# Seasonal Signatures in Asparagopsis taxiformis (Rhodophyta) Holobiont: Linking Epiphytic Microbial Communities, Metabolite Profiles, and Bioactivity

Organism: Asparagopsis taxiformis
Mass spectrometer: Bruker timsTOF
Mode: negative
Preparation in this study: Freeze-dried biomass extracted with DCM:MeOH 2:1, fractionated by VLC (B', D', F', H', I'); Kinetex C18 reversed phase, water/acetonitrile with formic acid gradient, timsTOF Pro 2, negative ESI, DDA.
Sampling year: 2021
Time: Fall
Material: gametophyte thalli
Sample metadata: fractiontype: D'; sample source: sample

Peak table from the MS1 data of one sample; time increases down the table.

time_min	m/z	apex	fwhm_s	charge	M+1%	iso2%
12.32	140.978	3.8e3	50	-	-	-
12.32	416.841	2.9e3	40	-	-	-
12.32	434.854	2.1e3	54	-	-	-
12.32	270.943	1.8e3	55	-	-	-
12.32	540.821	1.6e3	32	-	-	-
12.32	384.876	1.4e3	11	-	-	-
12.34	310.878	2.2e3	54	-	-	-
12.34	134.973	1.5e3	38	-	-	-
12.36	564.791	1.3e3	24	-	-	-
12.37	368.884	1.4e3	6	-	-	-
12.39	476.837	1.5e3	22	-	-	-
12.41	204.971	1.7e3	47	-	-	-
12.41	474.848	1.2e3	7	-	-	-
12.43	310.935	1.9e3	41	-	-	-
12.43	166.957	1.7e3	28	-	-	-
12.43	115.921	1.4e3	12	-	-	-
12.46	436.844	1.9e3	38	-	-	-
12.48	272.883	6.3e3	88	-	-	-
12.48	304.901	1.5e3	16	-	-	-
12.49	370.872	2.4e3	51	-	-	-
12.53	220.915	1.4e3	24	-	-	-
12.61	264.908	2.4e3	80	-	-	-
12.65	224.916	2.3e3	83	-	-	-
12.65	158.943	1.9e3	36	-	-	-
12.68	330.880	1.4e3	43	-	-	-
12.70	304.901	1.4e3	12	-	-	-
12.72	198.937	1.3e3	14	-	-	-
12.87	260.893	1.4e3	15	-	-	-
12.92	718.315	1.4e3	8	-	-	-
12.96	273.883	1.3e3	6	-	-	-
12.99	204.913	1.3e3	13	-	-	-
13.16	176.936	1.6e3	27	-	-	-
13.18	217.003	2.9e3	48	-	-	-
13.45	222.915	3.0e3	49	-	-	-
13.45	204.971	1.6e3	13	-	-	-
13.52	328.880	2.8e3	51	-	-	-
13.52	376.907	1.3e3	18	-	-	-
13.56	270.943	1.4e3	22	-	-	-
13.58	434.846	1.6e3	24	-	-	-
13.58	456.834	1.3e3	6	-	-	-
13.59	440.860	3.6e3	27	-	-	-
13.61	350.870	2.3e3	40	-	-	-
13.61	506.832	1.7e3	33	-	-	-
13.61	246.943	1.4e3	7	-	-	-
13.61	166.957	1.4e3	20	-	-	-
13.63	400.868	6.6e3	34	-	-	-
13.63	284.868	3.3e3	42	-	-	-
13.63	456.803	1.7e3	28	-	-	-
13.63	204.971	1.4e3	21	-	-	-
13.65	416.842	2.0e3	28	-	-	-
13.67	350.839	2.5e3	35	-	-	-
13.69	144.965	4.0e3	12	-	-	-
13.69	299.045	3.7e3	14	-	-	-
13.69	204.913	2.7e3	48	-	-	-
13.69	394.851	2.3e3	43	-	-	-
13.69	512.981	1.8e3	8	-	-	-
13.71	221.067	5.9e3	11	-	-	-
13.71	301.052	4.5e3	11	-	-	-
13.71	407.016	2.5e3	10	-	-	-
13.71	341.045	2.2e3	8	-	-	-
13.71	310.878	2.0e3	41	-	-	-
13.71	447.009	1.3e3	5	-	-	-
13.73	339.003	4.6e3	11	1	31	-
13.73	343.063	2.0e3	8	-	-	-
13.76	220.147	4.4e3	6	-	-	-
13.76	315.158	3.5e3	6	-	-	-
13.78	143.915	1.4e3	15	-	-	-
13.78	310.935	1.2e3	9	-	-	-
13.80	244.906	2.0e3	44	-	-	-
13.80	156.943	1.2e3	17	-	-	-
13.82	161.100	1.7e3	13	-	-	-
13.84	122.968	6.4e3	40	-	-	-
13.84	288.888	1.6e3	30	-	-	-
13.87	261.026	2.0e3	10	-	-	-
13.87	220.914	1.6e3	34	-	-	-
13.89	390.832	2.4e3	34	-	-	-
13.92	178.903	5.6e3	43	-	-	-
13.92	544.967	3.1e3	6	-	-	-
13.92	300.810	1.7e3	23	-	-	-
13.94	221.155	6.5e3	7	-	-	-
13.94	277.184	4.7e3	8	-	-	-
13.94	292.192	3.6e3	5	-	-	-
13.94	352.862	2.2e3	41	-	-	-
13.94	392.855	1.2e3	12	-	-	-
13.98	206.155	3.7e3	4	-	-	-
13.98	260.849	1.3e3	12	-	-	-
14.00	156.921	4.5e3	38	-	-	-
14.00	291.200	3.4e3	7	-	-	-
14.02	286.891	2.0e3	25	-	-	-
14.03	311.169	2.3e3	4	-	-	-
14.07	305.215	2.1e3	6	-	-	-
14.07	180.926	1.6e3	34	-	-	-
14.10	325.184	3.7e3	6	-	-	-
14.14	196.869	2.2e3	39	-	-	-
14.14	216.854	2.1e3	48	-	-	-
14.17	274.181	2.1e3	4	-	-	-
14.19	256.847	2.1e3	43	-	-	-
14.21	135.895	2.0e3	54	-	-	-
14.21	359.262	1.5e3	14	-	-	-
14.22	325.311	2.4e3	32	-	-	-
14.24	473.282	3.6e3	6	-	-	-
14.24	357.247	1.6e3	27	-	-	-
14.29	136.892	5.2e3	55	-	-	-
14.29	174.887	2.9e3	36	-	-	-
14.29	443.141	2.0e3	45	-	-	-
14.29	158.939	1.5e3	26	-	-	-
14.31	199.170	4.0e3	6	-	-	-
14.33	174.841	1.4e3	24	-	-	-
14.35	419.151	4.5e3	22	1	34	46
14.35	339.236	2.0e3	28	-	-	-
14.35	383.174	1.8e3	23	-	-	-
14.35	469.286	1.1e3	7	-	-	-
14.37	100.934	3.7e3	38	-	-	-
14.37	198.896	1.8e3	41	-	-	-
14.37	218.831	1.1e3	4	-	-	-
14.38	176.885	1.4e3	7	-	-	-
14.40	533.351	3.2e3	36	-	-	-
14.40	467.230	3.1e3	37	-	-	-
14.40	489.268	1.4e3	28	-	-	-
14.40	365.219	1.2e3	19	-	-	-
14.42	375.293	3.2e3	29	-	-	-
14.42	449.294	2.1e3	29	-	-	-
14.42	225.186	1.8e3	4	-	-	-
14.42	469.237	1.4e3	40	-	-	-
14.43	497.339	2.4e3	39	-	-	-
14.43	327.179	1.9e3	21	-	-	-
14.43	170.845	1.6e3	52	-	-	-
14.43	617.481	1.5e3	11	-	-	-
14.43	221.155	1.2e3	7	-	-	-
14.45	718.314	4.2e3	38	-	-	-
14.45	284.260	3.2e3	27	-	-	-
14.45	465.224	2.6e3	36	-	-	-
14.45	468.288	2.5e3	39	-	-	-
14.45	130.944	2.2e3	36	-	-	-
14.45	475.385	1.9e3	32	-	-	-
14.45	521.219	1.4e3	13	-	-	-
14.45	535.406	1.2e3	10	-	-	-
14.47	519.390	3.9e3	24	1	44	-
14.47	453.270	2.7e3	29	-	-	-
14.47	343.267	2.2e3	37	-	-	-
14.49	213.186	2.6e3	8	-	-	-
14.50	687.578	4.1e3	29	1	55	-
14.50	307.196	3.2e3	31	-	-	-
14.50	312.291	2.2e3	33	-	-	-
14.50	331.287	1.4e3	16	-	-	-
14.52	641.572	6.0e3	35	1	58	-
14.52	474.387	5.5e3	29	-	-	-
14.52	587.339	2.3e3	24	-	-	-
14.52	719.317	1.5e3	23	-	-	-
14.54	686.308	2.6e3	28	-	-	-
14.54	216.833	1.8e3	36	-	-	-
14.54	447.236	1.5e3	23	-	-	-
14.55	676.271	1.7e3	27	-	-	-
14.55	391.310	1.4e3	17	-	-	-
14.57	409.264	3.3e3	39	-	-	-
14.57	703.595	2.2e3	35	-	-	-
14.59	172.958	3.4e3	37	-	-	-
14.59	446.241	2.8e3	29	-	-	-
14.59	512.361	2.4e3	28	-	-	-
14.59	253.217	1.3e3	9	-	-	-
14.59	256.848	1.1e3	9	-	-	-
14.61	236.916	5.8e3	20	-	-	-
14.61	700.323	5.1e3	31	1	36	-
14.61	299.044	1.9e3	38	-	-	-
14.62	239.202	3.6e3	5	-	-	-
14.62	276.875	3.1e3	38	-	-	-
14.64	525.210	1.7e3	15	-	-	-
14.66	238.912	2.7e3	21	-	-	-
14.66	138.875	1.2e3	17	-	-	-
14.68	429.247	2.8e3	55	-	-	-
14.70	178.945	1.2e3	7	-	-	-
14.72	200.892	1.2e3	9	-	-	-
14.72	158.939	1.1e3	9	-	-	-
14.75	196.869	1.4e3	13	-	-	-
14.79	138.875	1.2e3	17	-	-	-
14.81	156.955	1.4e3	15	-	-	-
